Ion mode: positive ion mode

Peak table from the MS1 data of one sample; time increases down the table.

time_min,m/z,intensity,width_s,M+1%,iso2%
1.77,121.066,5.0e1,6,-,-
1.78,170.103,9.0e0,5,-,-
1.78,147.048,3.2e1,3,-,-
1.78,143.962,2.4e1,10,-,-
1.78,148.068,1.7e1,7,-,-
1.78,143.047,9.8e0,4,-,-
1.79,121.069,5.6e1,3,-,-
1.79,102.093,5.1e0,5,-,-
1.79,118.093,4.1e0,5,-,-
1.80,189.034,4.1e0,4,-,-
1.82,130.053,4.7e1,4,-,-
1.83,261.091,6.1e1,5,-,-
1.84,141.963,7.1e1,20,-,-
1.88,147.049,5.2e1,6,-,-
1.88,102.023,1.2e1,5,-,-
1.89,111.025,1.9e1,3,-,-
1.89,450.199,3.1e1,4,-,-
1.89,550.943,1.0e1,4,-,-
1.90,290.982,5.3e1,3,-,-
1.94,169.013,4.6e1,7,-,-
1.94,112.062,6.1e0,4,-,-
1.96,131.970,9.3e0,4,-,-
1.96,145.940,8.1e0,7,-,-
1.97,289.071,1.7e1,4,-,-
2.00,128.952,2.1e1,6,-,-
2.00,113.964,2.1e1,12,-,-
2.00,136.062,6.1e0,6,-,-
2.01,158.964,1.0e2,10,-,-
2.02,114.972,1.5e1,6,-,-
2.02,101.050,1.1e1,11,-,-
2.02,338.082,6.1e0,5,-,-
2.07,139.018,1.5e1,4,-,-
2.08,137.051,1.4e1,4,-,-
2.09,186.966,2.4e1,4,-,-
2.09,102.087,4.1e0,5,-,-
2.10,113.969,3.0e1,9,-,-
2.11,130.969,5.9e1,6,-,-
2.11,139.027,2.4e1,5,-,-
2.11,261.031,1.3e1,5,-,-
2.12,158.007,2.0e1,4,-,-
2.12,112.026,5.1e0,3,-,-
2.13,141.958,6.7e1,7,-,-
2.13,171.031,5.1e1,3,-,-
2.14,128.948,2.4e1,3,-,-
2.14,166.113,6.1e0,4,-,-
2.16,111.026,3.7e1,20,-,-
2.16,423.100,9.1e0,5,-,-
2.17,156.975,6.1e0,3,-,-
2.18,142.979,9.1e0,4,-,-
2.21,113.964,3.2e1,3,-,-
2.21,275.098,9.5e0,2,-,-
2.23,141.963,7.1e1,6,-,-
2.24,153.047,1.6e1,4,-,-
2.24,130.010,1.0e1,6,-,-
2.25,149.948,7.1e0,6,-,-
2.25,208.936,5.1e0,4,-,-
2.27,275.113,8.6e1,3,-,-
2.27,351.109,9.1e0,5,-,-
2.27,143.029,8.1e0,5,-,-
2.27,169.025,9.1e0,3,-,-
2.29,100.508,6.1e0,5,-,-
2.30,139.026,1.5e1,5,-,-
2.31,325.086,4.9e1,2,-,-
2.32,111.018,2.7e1,6,-,-
2.33,114.969,1.2e1,3,-,-
2.33,115.977,3.0e0,4,-,-
2.33,130.966,5.4e1,5,-,-
2.33,126.955,4.1e0,4,-,-
2.34,143.060,4.1e0,3,-,-
2.37,112.963,4.1e0,4,-,-
2.39,158.007,2.6e1,3,-,-
2.41,145.932,1.3e1,6,-,-
2.41,117.933,7.1e0,4,-,-
2.44,113.961,3.3e1,7,-,-
2.44,169.969,6.0e0,6,-,-
2.44,132.104,5.1e0,6,-,-
2.46,247.128,5.6e1,4,-,-
2.46,143.061,1.7e1,4,-,-
2.48,113.969,3.4e1,5,-,-
2.48,100.508,7.1e0,4,-,-
2.49,128.951,2.3e1,3,-,-
2.49,110.019,1.3e1,4,-,-
2.49,111.024,3.9e1,6,-,-
2.49,489.046,4.1e0,4,-,-
2.51,102.026,6.2e0,8,-,-
2.54,119.056,7.1e0,7,-,-
2.56,338.099,5.4e1,3,-,-
2.56,103.057,1.8e1,3,-,-
2.56,107.049,1.3e1,6,-,-
2.56,166.587,4.2e0,4,-,-
2.57,165.059,4.1e0,4,-,-
2.59,179.068,8.5e1,2,-,-
2.60,379.157,8.0e1,3,-,-
2.60,169.979,8.1e0,4,-,-
2.60,157.999,2.4e1,3,-,-
2.61,141.961,6.0e1,3,-,-
2.61,128.956,2.2e1,5,-,-
2.61,180.070,1.1e1,4,-,-
2.62,175.036,5.1e0,3,-,-
2.63,130.965,4.7e1,4,-,-
